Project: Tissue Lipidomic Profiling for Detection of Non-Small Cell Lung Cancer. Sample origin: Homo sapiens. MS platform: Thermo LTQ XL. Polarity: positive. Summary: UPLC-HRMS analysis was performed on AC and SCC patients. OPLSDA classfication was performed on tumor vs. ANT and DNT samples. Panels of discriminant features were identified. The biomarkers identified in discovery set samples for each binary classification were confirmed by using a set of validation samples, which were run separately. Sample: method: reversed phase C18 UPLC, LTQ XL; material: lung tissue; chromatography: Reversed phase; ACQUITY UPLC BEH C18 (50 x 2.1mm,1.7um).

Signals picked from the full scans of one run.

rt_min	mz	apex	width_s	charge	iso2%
10.04	190.9119	2.6e4	16	-	-
10.04	190.2740	2.4e4	11	-	-
10.04	1142.3845	2.3e4	11	-	-
10.05	202.6527	7.1e4	17	-	-
10.05	760.7871	5.5e4	17	-	-
10.05	761.4882	4.4e4	20	-	-
10.05	839.6232	3.1e4	13	-	-
10.05	199.0615	2.6e4	16	-	-
10.07	811.6292	1.9e5	6	-	-
10.07	811.6401	1.5e5	14	-	-
10.07	760.6627	1.4e5	16	-	-
10.07	810.5295	9.6e4	13	-	-
10.07	761.5228	9.3e4	17	-	-
10.07	760.4304	6.0e4	5	-	-
10.07	810.5091	5.7e4	15	-	-
10.07	1489.1343	5.3e4	7	-	-
10.07	811.6876	4.6e4	4	-	-
10.07	760.8447	4.4e4	16	-	-
10.07	810.4272	4.0e4	10	-	-
10.07	760.3262	3.8e4	16	-	-
10.07	760.2858	3.4e4	6	-	-
10.07	810.7404	3.3e4	10	-	-
10.07	811.7125	2.7e4	5	-	-
10.07	772.6116	2.5e4	16	-	-
10.07	810.7840	2.3e4	7	-	-
10.08	810.7517	3.1e4	16	-	-
10.09	810.6728	1.1e5	16	1	-
10.09	838.6208	1.1e5	22	-	-
10.09	746.5336	6.6e4	17	-	-
10.09	810.4841	4.3e4	4	-	-
10.09	810.4566	4.2e4	6	-	-
10.09	760.3969	3.7e4	7	2	-
10.09	811.6964	2.9e4	6	-	-
10.11	197.2102	1.1e5	9	-	-
10.11	730.5392	7.1e4	7	-	-
10.11	1499.1170	3.8e4	7	-	-
10.12	171.9117	3.0e4	10	-	-
10.14	780.5748	6.7e4	10	1	79
10.14	171.8002	4.7e4	9	-	-
10.14	760.4289	3.8e4	6	-	-
10.15	776.5444	1.8e5	10	1	-
10.15	706.5745	1.0e5	10	1	-
10.15	786.6513	1.0e5	5	-	-
10.15	742.5384	3.2e4	15	-	-
10.15	788.5709	3.0e4	5	-	-
10.15	1229.8797	2.4e4	8	-	-
10.17	537.5345	9.9e4	10	-	-
10.17	734.5432	9.1e4	14	-	-
10.17	429.5566	4.2e4	7	-	-
10.17	966.4974	3.4e4	7	-	-
10.17	754.5677	3.1e4	16	-	-
10.18	786.6705	9.2e4	14	-	-
10.18	872.6514	3.8e4	10	1	-
10.20	1498.1192	4.9e4	10	1	-
10.20	778.5486	2.5e4	8	-	-
10.21	862.6306	2.0e5	11	1	16
10.21	866.5884	7.7e4	13	1	-
10.21	786.4876	3.8e4	11	-	-
10.21	930.6056	3.1e4	7	-	-
10.21	745.5948	2.3e4	11	-	-
10.22	932.6213	2.3e5	11	1	16
10.22	720.5531	3.3e4	10	-	-
10.22	764.5593	2.7e4	16	-	-
10.24	818.6034	1.7e5	9	1	-
10.24	732.5927	7.2e4	11	-	-
10.24	759.5741	5.2e4	12	-	-
10.24	538.5182	3.1e4	17	-	-
10.24	1462.1241	2.6e4	10	-	-
10.25	724.5281	1.8e5	14	1	-
10.25	728.5606	1.1e5	9	1	-
10.25	1484.1059	9.2e4	11	-	-
10.25	814.6409	5.2e4	3	-	-
10.25	744.5899	4.7e4	9	-	-
10.25	538.5378	3.0e4	10	-	-
10.25	798.5997	2.9e4	17	-	-
10.25	846.6357	2.7e4	11	-	-
10.25	786.4717	2.6e4	11	-	-
10.25	772.5490	2.5e4	9	-	-
10.27	756.5913	1.2e5	9	1	-
10.27	702.5438	1.2e5	10	1	-
10.27	660.5555	6.9e4	10	1	-
10.27	808.6199	4.0e4	10	-	-
10.27	429.5604	3.8e4	6	-	-
10.27	778.5660	3.6e4	14	-	-
10.27	813.6599	3.4e4	7	-	-
10.27	966.5059	3.2e4	6	-	-
10.28	746.5699	1.2e5	10	1	-
10.28	758.5710	8.9e4	12	-	-
10.28	684.5564	3.5e4	24	-	-
10.28	834.5991	3.4e4	8	-	-
10.28	784.5893	3.0e4	10	-	-
10.28	685.5596	2.6e4	18	-	-
10.30	102.1272	1.4e5	10	-	-
10.30	822.6359	8.5e4	12	1	-
10.30	634.5401	4.6e4	14	-	-
10.30	794.6378	3.5e4	6	-	-
10.30	311.0134	3.3e4	11	-	-
10.30	809.6805	2.9e4	10	-	-
10.30	772.5854	2.7e4	19	-	-
10.30	116.0702	2.4e4	15	-	-
10.30	203.1564	2.3e4	10	-	-
10.31	118.0858	7.3e4	25	-	-
10.33	812.6504	1.3e5	9	1	-
10.33	658.5400	1.2e5	11	1	-
10.33	812.5911	1.1e5	7	1	-
10.33	820.5823	6.9e4	10	-	-
10.33	812.6769	4.2e4	6	1	-
10.33	199.0743	3.0e4	9	-	-
10.33	786.9196	2.7e4	6	-	-
10.34	768.5911	5.1e4	18	-	-
10.34	812.5494	3.3e4	12	1	-
10.34	812.6903	3.0e4	5	-	-
10.35	786.7005	1.5e5	7	-	-
10.35	786.7252	9.1e4	5	-	-
10.35	787.4748	6.7e4	10	-	-
10.35	789.5526	3.2e4	7	-	-
10.35	197.2899	2.5e4	23	-	-
10.37	906.6054	5.1e4	16	1	-
10.37	787.1915	2.7e4	3	-	-
10.37	241.6332	2.2e4	7	-	-
10.38	787.5481	1.1e5	7	-	-
10.38	786.8834	5.0e4	4	2	-
10.38	787.9258	4.9e4	6	-	-
10.38	786.2051	3.9e4	4	-	-
10.38	787.8314	3.6e4	5	-	-
10.38	786.1031	2.5e4	5	-	-
10.40	788.5794	1.4e5	19	1	-
10.40	786.7834	9.5e4	16	1	-
10.40	786.4144	9.5e4	19	2	-
10.40	199.0608	6.9e4	4	-	-
10.40	728.5484	5.5e4	17	-	-
10.40	429.5733	5.1e4	7	-	-
10.40	966.5222	4.2e4	5	-	-
10.40	787.9047	3.9e4	12	-	-
10.40	199.0565	3.3e4	3	-	-
10.40	1229.8648	3.3e4	13	-	-
10.40	786.2528	3.3e4	6	-	-
10.40	618.5760	3.1e4	5	-	-
10.40	788.8374	3.1e4	7	3	-
10.40	1214.3793	3.0e4	10	-	-
10.40	789.8152	2.4e4	17	-	-
10.40	788.8941	2.4e4	5	-	-
10.41	786.5202	2.3e5	19	1	16
10.41	786.4025	1.1e5	18	2	-
10.41	787.7035	8.2e4	7	-	-
10.41	786.2855	6.5e4	17	2	-
10.41	786.0471	3.3e4	8	-	-
10.41	786.0177	2.9e4	6	-	-
10.41	789.1185	2.9e4	7	3	-
10.41	788.7673	2.7e4	10	-	-
10.41	197.1293	2.6e4	24	-	-
10.43	787.5521	2.2e5	10	-	-
10.43	786.4802	1.4e5	19	1	-
10.43	786.8658	7.6e4	20	1	-
10.43	786.3493	7.6e4	19	2	-
10.43	273.5078	6.9e4	5	-	-
10.43	786.3246	6.4e4	18	2	-
10.43	786.1524	4.9e4	14	-	-
10.43	786.1826	4.5e4	10	-	-
10.43	787.0101	4.2e4	7	-	-
10.43	787.3173	3.7e4	13	2	-
10.43	787.1363	3.3e4	5	3	-
10.43	903.5715	3.2e4	20	-	-
10.43	789.3374	2.3e4	6	-	-
10.44	786.5031	2.0e5	13	1	18
10.44	196.7781	7.9e4	16	-	-
10.44	789.1735	6.2e4	16	-	-
10.44	786.2335	5.6e4	14	-	-
10.44	787.1766	4.6e4	10	3	-
10.44	787.4381	3.9e4	23	3	-
10.44	786.0748	3.9e4	4	-	-
10.44	786.1893	3.6e4	6	-	-
10.44	789.0719	3.6e4	8	2	-
10.44	786.9858	3.2e4	17	3	-
10.44	788.0971	3.0e4	18	-	-
10.44	789.1500	2.9e4	9	-	-
10.46	786.4934	1.7e5	16	1	16
10.46	786.4467	1.2e5	19	3	-
10.46	787.7415	7.2e4	19	-	-
10.46	787.4538	6.3e4	13	3	-
10.46	786.3161	5.4e4	16	2	-
10.46	786.2431	4.9e4	16	-	-
10.46	788.7212	4.3e4	4	-	-
10.46	786.1359	3.8e4	15	-	-
10.46	780.2365	2.7e4	18	-	-
10.46	788.9064	2.6e4	9	-	-
10.47	197.2119	1.1e5	5	-	-
10.47	786.3620	7.1e4	15	2	-
10.47	787.7990	5.1e4	17	-	-
10.47	786.9922	4.9e4	7	-	-
10.47	786.0856	4.5e4	11	3	-
10.47	787.0122	4.4e4	11	-	-
10.47	786.1997	4.3e4	6	-	-
10.47	787.1552	4.2e4	10	3	-
10.47	821.5809	4.0e4	13	-	-
10.47	785.9695	3.4e4	9	-	-
10.47	241.6372	2.8e4	8	-	-
10.48	786.8332	1.1e5	11	1	-
10.48	786.3411	8.5e4	13	-	-
10.48	196.9034	7.4e4	21	-	-
10.48	902.5680	5.9e4	11	-	-
10.48	786.2576	5.4e4	15	-	-
10.48	786.0667	4.5e4	12	3	-
10.48	785.6046	4.4e4	18	2	-
10.48	786.1632	4.2e4	15	-	-
10.48	793.0479	2.9e4	18	-	-
10.50	809.5828	5.9e4	18	-	-
10.50	786.9581	5.7e4	11	-	-
10.50	199.0603	4.6e4	12	-	-
10.50	787.8554	4.4e4	10	-	-
10.50	789.2403	3.9e4	10	-	-
10.50	1229.9453	2.5e4	4	-	-
10.50	789.1984	2.3e4	8	-	-
10.51	196.6529	1.7e5	22	2	-
10.51	787.5378	1.5e5	10	-	-
10.51	197.2105	1.3e5	14	-	-
10.51	786.9324	7.2e4	16	-	-
10.51	786.2664	6.8e4	16	-	-
10.51	786.8173	6.8e4	17	-	-
10.51	786.3333	6.4e4	19	2	-
10.51	787.7581	5.5e4	23	-	-
10.51	786.2995	5.2e4	9	-	-
10.51	787.0538	5.0e4	11	3	-
10.51	788.0395	2.6e4	11	-	-
10.51	789.0612	2.3e4	6	2	-
10.53	786.4363	9.4e4	21	3	-
10.53	786.3742	7.1e4	13	3	-
10.53	786.2076	5.5e4	10	1	-
10.53	786.1900	4.7e4	8	-	-
10.53	786.9672	3.5e4	16	-	-
10.53	788.3244	3.0e4	10	-	-
10.53	786.9754	2.9e4	9	-	-
10.53	791.6116	2.9e4	17	-	-
10.53	789.0178	2.8e4	7	-	-
10.53	684.2198	2.6e4	10	-	-
10.54	808.5801	7.4e4	13	-	-
10.54	786.8739	6.5e4	13	2	-
10.54	786.2746	6.4e4	10	-	-
10.54	786.2930	6.4e4	19	1	-
10.54	786.1175	4.4e4	14	-	-
10.54	787.9231	4.4e4	11	2	-
10.54	786.1732	4.4e4	13	-	-
10.54	789.2161	2.5e4	8	3	-
10.56	786.6918	2.0e5	18	1	22
10.56	786.7131	1.6e5	19	1	27
10.56	753.5628	1.3e5	16	-	-
10.56	787.7152	9.7e4	20	-	-
10.56	787.9348	4.9e4	10	1	-
10.56	1214.8817	4.2e4	16	-	-
10.56	787.0829	3.7e4	9	-	-
10.56	789.4552	3.4e4	5	-	-
10.56	789.4987	2.6e4	10	-	-
10.57	824.6148	1.3e5	26	1	18
10.57	786.4550	1.0e5	18	-	-
10.57	786.3079	6.5e4	21	1	-
10.57	786.8979	5.5e4	17	1	-
10.57	787.8925	4.1e4	7	-	-
10.57	787.1379	3.3e4	10	-	-
10.57	788.7385	3.1e4	7	-	-
10.58	540.5341	2.3e5	15	1	-
10.58	1478.1153	1.0e5	14	1	-
10.58	759.6289	2.9e4	9	-	-
10.58	1472.1030	2.3e4	5	-	-
10.60	786.5137	1.4e5	7	-	-
10.60	1229.8721	2.9e4	9	-	-
10.60	789.1196	2.7e4	7	-	-
10.60	688.5273	2.6e4	17	-	-
10.60	199.0719	2.4e4	6	-	-
10.60	199.0556	2.3e4	10	-	-
10.61	764.5599	1.3e5	10	1	-
10.61	846.6353	5.3e4	14	-	-
10.61	786.3917	3.4e4	7	-	-
10.61	756.5547	3.1e4	14	-	-
10.63	1456.0737	4.9e4	11	-	-
10.63	1498.1191	2.9e4	4	1	-
10.63	1261.8164	2.5e4	15	-	-
10.64	725.5311	2.7e4	15	-	-
10.64	802.5732	2.5e4	9	-	-
10.64	776.5467	2.4e4	14	-	-
10.66	1480.1249	3.3e4	24	-	-
10.66	172.7970	2.4e4	10	-	-
10.67	199.0646	6.4e4	8	-	-
10.67	760.6066	4.1e4	12	-	-
10.67	770.5831	2.5e4	17	-	-
10.69	1457.0766	5.9e4	10	-	-
10.69	1466.1156	3.7e4	13	-	-
10.69	1460.0664	3.2e4	9	1	-
10.69	718.5168	3.2e4	5	-	-
10.70	1482.0906	2.9e4	13	1	-
10.70	966.5646	2.5e4	10	-	-
10.72	786.4948	4.2e4	7	-	-
10.72	577.4923	3.5e4	8	-	-
10.72	1468.1243	2.2e4	10	-	-
10.73	783.6376	1.8e5	17	1	12
10.73	758.6069	1.5e5	17	-	-
10.73	1452.1032	4.5e4	14	1	-
10.73	748.5576	3.0e4	5	-	-
10.73	784.5902	2.3e4	7	-	-
10.73	241.6426	2.2e4	6	-	-
10.74	768.6009	6.3e4	7	-	-
10.74	728.6032	6.2e4	14	1	-
10.74	768.6408	3.5e4	13	-	-
10.74	718.5042	3.1e4	14	-	-
10.74	734.5916	2.8e4	13	-	-
10.76	768.5904	1.6e5	16	1	-
10.76	199.0615	3.3e4	4	-	-
10.76	884.5219	2.8e4	16	-	-
10.76	790.5337	2.4e4	12	-	-
10.76	760.5539	2.2e4	17	-	-
10.76	627.5218	2.2e4	3	-	-
10.77	1437.0720	1.1e5	15	1	21
10.77	759.6099	5.9e4	20	-	-
10.77	768.6656	4.1e4	13	-	-
10.77	1495.0933	3.8e4	17	-	-
10.77	768.4491	3.8e4	9	-	-
10.77	768.4416	3.7e4	10	-	-
10.77	1467.1184	3.1e4	15	-	-
10.79	796.5909	5.7e4	10	-	-
10.79	628.5192	4.7e4	11	-	-
10.79	192.1411	3.8e4	17	-	-
10.79	843.5822	3.8e4	17	-	-
10.79	796.6601	3.1e4	9	-	-
10.79	165.2345	3.0e4	9	-	-
10.79	165.1230	2.6e4	10	-	-
10.80	627.5019	6.3e4	3	-	-
10.80	796.6518	3.9e4	13	-	-
10.80	732.5902	3.3e4	17	-	-
10.82	170.6811	1.5e5	7	-	-
10.82	170.7925	1.3e5	7	-	-
10.82	1436.0682	1.3e5	14	-	-
10.82	197.2090	7.1e4	10	-	-
10.82	577.4975	3.5e4	15	-	-
10.83	768.4924	6.1e4	14	1	-
10.83	768.6171	5.9e4	17	1	-
10.83	627.5123	4.1e4	17	-	-
10.83	577.4862	3.7e4	23	-	-
10.83	768.6541	3.5e4	17	-	-
10.83	863.6338	3.4e4	18	-	-
10.83	768.4699	3.0e4	17	-	-
10.83	1494.0892	2.6e4	17	-	-
10.85	768.5289	1.6e5	6	1	-
10.85	856.5896	1.1e5	12	1	-
10.85	745.6205	6.5e4	13	-	-
10.85	1492.1321	2.9e4	16	1	-
10.85	192.3917	2.4e4	13	-	-
10.86	1462.0848	2.1e5	10	1	44
10.86	768.5010	5.9e4	12	1	-
10.86	774.6190	3.3e4	7	-	-
10.88	768.5939	1.0e5	7	-	-
10.88	862.6304	5.0e4	20	-	-
10.88	768.4584	3.6e4	17	-	-
10.88	778.5743	3.2e4	19	-	-
10.88	628.5013	2.2e4	8	-	-
10.89	799.6294	7.5e4	16	-	-
10.89	776.6179	3.7e4	12	1	-
10.89	888.6468	3.3e4	24	-	-
10.89	746.6250	3.2e4	15	-	-
10.89	627.5241	2.2e4	4	-	-
10.90	718.6035	6.0e4	3	-	-
10.92	1489.0983	2.2e5	16	1	16
10.92	872.6515	1.4e5	12	1	18
10.92	199.0664	3.8e4	8	-	-
10.93	703.5756	5.6e4	17	1	-
10.93	604.5088	2.5e4	16	-	-
10.95	744.5188	5.8e4	9	1	-
10.95	784.5847	4.7e4	27	-	-
10.95	772.5834	3.4e4	11	1	-
10.95	734.6024	2.2e4	20	-	-
10.96	540.5341	6.9e4	10	-	-
10.96	199.0684	4.4e4	9	-	-
10.96	782.6046	2.6e4	11	-	-
10.96	1477.1683	2.2e4	5	-	-
10.98	1486.1223	1.7e5	6	1	-
10.98	1462.1213	1.4e5	7	1	47
10.98	865.5800	5.4e4	10	1	-
10.98	820.5837	3.4e4	16	1	-
10.98	605.5495	3.2e4	11	-	-
10.99	718.5310	9.0e4	12	-	-
10.99	802.6312	3.9e4	9	-	-
10.99	718.4193	2.4e4	10	-	-
10.99	116.0702	2.3e4	18	-	-
11.01	686.5716	8.0e4	12	1	-
11.02	718.4985	6.0e4	6	1	-
11.02	718.6654	5.6e4	6	1	-
11.02	802.5729	5.6e4	11	1	-
11.02	718.4812	3.6e4	12	-	-
11.02	1452.1374	3.4e4	10	1	33
11.02	718.4308	2.8e4	10	-	-
11.02	718.7347	2.5e4	10	-	-
11.02	741.5609	2.4e4	17	-	-
11.02	933.6248	2.3e4	11	-	-
11.04	914.6613	9.4e4	13	1	-
11.04	1488.1393	7.0e4	28	-	-
11.04	719.6177	5.2e4	12	-	-
11.04	179.6460	4.3e4	16	-	-
11.04	429.5879	3.1e4	10	-	-
11.05	794.5803	6.4e4	9	1	-
11.06	848.6514	1.1e5	16	1	-
11.06	199.0715	4.1e4	4	-	-
11.06	932.6204	2.8e4	15	-	-
